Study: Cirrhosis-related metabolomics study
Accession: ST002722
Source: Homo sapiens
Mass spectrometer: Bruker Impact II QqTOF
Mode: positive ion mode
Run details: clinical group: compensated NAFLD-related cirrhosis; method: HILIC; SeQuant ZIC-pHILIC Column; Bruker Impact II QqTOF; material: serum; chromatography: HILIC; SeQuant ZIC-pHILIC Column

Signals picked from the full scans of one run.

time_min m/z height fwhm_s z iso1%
13.91 311.200 7.1e2 6 - -
13.96 108.056 6.4e2 6 - -
13.99 311.204 5.2e2 3 - -
14.03 175.029 5.6e2 3 - -
14.03 73.065 4.8e2 4 - -
14.03 98.976 1.3e3 7 - -
14.10 159.052 4.8e2 5 - -
14.15 311.201 5.8e2 13 - -
14.15 158.999 5.2e2 3 - -
14.17 733.834 4.8e2 5 - -
14.18 102.128 7.0e2 11 - -
14.19 733.332 6.8e2 18 - -
14.20 332.141 1.0e3 46 - -
14.22 157.172 4.3e2 5 - -
14.26 132.104 4.8e2 9 - -
14.33 116.071 6.5e2 9 - -
14.35 733.332 7.2e2 23 2 58
14.47 131.119 4.0e2 7 - -
14.50 175.028 7.0e2 5 - -
14.51 190.163 7.5e2 19 - -
14.51 159.050 4.2e2 7 - -
14.52 130.087 4.5e2 12 - -
14.53 311.200 5.0e2 14 - -
14.55 132.103 5.4e2 8 - -
14.56 81.031 4.3e2 4 - -
14.58 130.088 7.9e2 5 - -
14.58 228.197 6.8e2 4 - -
14.58 119.090 4.2e2 5 - -
14.64 114.067 2.4e3 14 - -
14.66 733.330 6.2e2 6 - -
14.67 81.031 5.0e2 6 - -
14.68 73.066 4.4e2 4 - -
14.70 315.232 4.2e2 8 - -
14.73 388.230 8.8e2 18 - -
14.77 205.156 7.6e2 21 - -
14.77 140.070 3.7e2 5 - -
14.81 315.233 5.8e2 5 - -
14.83 247.210 5.7e2 5 - -
14.84 126.056 4.0e2 5 - -
14.84 130.087 6.5e2 11 - -
14.85 81.031 7.0e2 7 - -
14.87 200.040 5.3e2 6 - -
14.87 173.986 5.2e2 2 - -
14.92 733.332 5.3e2 5 - -
14.92 102.128 5.1e2 4 - -
14.95 146.083 4.3e2 5 - -
14.95 130.088 4.1e2 4 - -
14.98 157.018 1.0e3 27 - -
14.98 228.196 5.9e2 5 - -
14.98 311.199 5.8e2 8 - -
14.99 315.231 6.4e2 3 - -
15.00 159.052 4.5e2 3 - -
15.00 733.836 4.5e2 2 - -
15.00 264.217 5.8e2 7 - -
15.05 128.072 6.2e2 6 - -
15.07 733.331 5.6e2 8 2 97
15.08 132.103 6.7e2 17 - -
15.10 159.051 4.2e2 2 - -
15.11 126.055 4.3e2 2 - -
15.11 81.031 8.1e2 5 - -
15.11 175.029 7.2e2 8 - -
15.11 173.986 4.6e2 4 - -
15.14 157.080 6.3e2 3 - -
15.15 311.201 7.6e2 15 - -
15.16 217.038 4.3e2 4 - -
15.18 264.217 6.6e2 26 - -
15.18 189.161 4.1e2 4 - -
15.27 81.031 5.7e2 14 - -
15.29 183.111 6.1e2 15 - -
15.34 178.059 5.4e2 3 - -
15.35 130.087 1.3e3 17 - -
15.37 175.029 6.2e2 6 - -
15.38 191.140 1.0e3 8 - -
15.38 143.055 4.5e2 4 - -
15.40 102.128 5.8e2 4 - -
15.40 311.200 4.8e2 8 - -
15.44 158.999 5.9e2 4 - -
15.45 116.072 7.4e2 4 - -
15.45 119.090 4.5e2 6 - -
15.45 86.096 4.4e2 7 - -
15.46 147.114 5.1e2 7 - -
15.46 143.056 5.5e2 8 - -
15.48 173.986 4.9e2 5 - -
15.53 102.128 6.5e2 6 - -
15.55 315.231 5.6e2 3 - -
15.56 132.102 5.8e2 3 - -
15.56 125.072 5.7e2 30 - -
15.58 175.028 5.5e2 8 - -
15.62 264.215 6.1e2 7 - -
15.65 173.986 7.1e2 10 - -
15.66 133.098 5.1e2 6 - -
15.70 116.987 4.7e2 7 - -
15.73 733.336 4.9e2 15 - -
15.74 189.135 7.5e2 18 - -
15.75 331.147 1.4e3 13 - -
15.77 217.038 5.1e2 1 - -
15.80 315.232 5.1e2 4 - -
15.83 264.217 4.8e2 5 - -
15.86 102.128 4.5e2 5 - -
15.86 157.171 4.2e2 4 - -
15.87 332.142 7.3e2 16 - -
15.88 175.028 6.4e2 7 - -
15.88 733.832 4.0e2 4 - -
15.88 173.986 7.6e2 31 - -
15.99 189.135 1.3e3 13 - -
15.99 332.141 9.1e2 53 - -
15.99 191.077 6.4e2 23 - -
16.03 119.090 4.0e2 10 - -
16.05 159.114 5.6e2 10 - -
16.07 164.076 5.3e2 14 - -
16.10 170.095 1.1e3 27 - -
16.10 161.130 5.5e2 17 - -
16.11 477.272 8.7e2 23 - -
16.15 102.128 4.3e2 7 - -
16.17 132.093 6.3e2 15 - -
16.18 358.199 4.1e2 7 - -
16.18 149.119 1.9e3 16 - -
16.18 101.108 1.1e3 13 - -
16.18 645.363 4.4e2 9 - -
16.20 102.092 8.8e2 13 - -
16.21 315.199 1.2e3 18 - -
16.21 212.096 8.7e2 19 - -
16.24 623.377 7.3e2 14 - -
16.26 358.203 6.3e2 10 - -
16.29 119.091 5.4e2 7 - -
16.30 175.028 4.6e2 4 - -
16.30 358.199 5.8e2 3 - -
16.34 337.174 1.2e3 23 - -
16.37 83.022 1.4e3 12 - -
16.43 217.038 3.9e2 11 - -
16.43 175.029 5.3e2 10 - -
16.43 550.907 4.1e2 8 - -
16.46 309.162 6.0e2 9 - -
16.46 279.203 1.6e3 10 - -
16.50 177.008 5.0e2 8 - -
16.52 155.975 1.6e3 14 - -
16.56 264.218 4.9e2 12 - -
16.59 190.138 1.3e3 13 - -
16.63 116.091 1.4e3 8 - -
16.63 173.986 7.3e2 53 - -
16.63 435.225 5.8e2 15 - -
16.67 295.150 6.0e2 18 - -
16.73 132.103 6.8e2 5 - -
16.75 158.997 5.3e2 4 - -
16.78 116.090 8.2e2 2 - -
16.81 125.072 6.1e2 6 - -
16.86 175.029 5.6e2 10 - -
16.87 132.103 5.3e2 11 - -
16.90 119.090 4.9e2 10 - -
16.94 311.200 5.4e2 6 - -
16.97 158.093 4.9e2 9 - -
17.00 371.214 1.2e3 7 - -
17.00 349.233 1.2e3 6 - -
17.01 130.098 1.1e3 18 - -
17.07 140.070 2.1e3 11 - -
17.07 292.198 1.4e3 10 - -
17.07 82.026 9.7e2 8 - -
17.08 240.967 1.7e3 9 - -
17.08 177.062 6.9e2 49 - -
17.13 179.091 1.3e3 21 - -
17.13 344.982 6.7e2 9 - -
17.13 556.998 6.3e2 15 - -
17.18 780.998 1.8e3 9 - -
17.18 862.994 1.7e3 12 - -
17.18 903.999 1.3e3 12 - -
17.18 706.502 1.3e3 50 - -
17.23 870.008 2.5e3 53 - -
17.23 383.089 2.4e3 18 - -
17.23 788.505 1.6e3 50 - -
17.23 747.505 1.4e3 50 - -
17.23 623.998 1.3e3 53 - -
17.23 547.097 1.3e3 21 - -
17.23 465.092 1.1e3 24 - -
17.23 629.097 1.1e3 15 - -
17.23 301.086 9.9e2 21 - -
17.23 665.505 7.7e2 50 - -
17.28 666.997 1.3e3 48 - -
17.28 888.350 8.1e2 39 - -
17.33 829.508 1.5e3 53 - -
17.33 502.995 1.2e3 48 - -
17.33 952.508 9.9e2 42 - -
17.33 135.004 7.4e2 54 - -
17.33 104.945 5.6e2 36 - -
17.38 590.005 2.1e3 50 2 40
17.38 911.508 1.1e3 48 - -
17.38 915.681 7.5e2 39 - -
17.38 789.000 7.3e2 38 - -
17.43 960.024 1.9e3 39 - -
17.43 893.017 1.8e3 39 - -
17.43 920.353 1.6e3 39 - -
17.43 865.687 1.6e3 33 - -
17.43 205.006 1.5e3 44 - -
17.43 920.688 1.1e3 39 - -
17.43 952.520 1.0e3 41 2 151
17.43 970.350 8.6e2 30 - -
17.43 893.689 7.9e2 38 - -
17.43 789.996 6.1e2 30 - -
17.43 556.514 5.9e2 33 - -
17.43 998.021 5.3e2 35 - -
17.43 943.687 5.0e2 15 - -
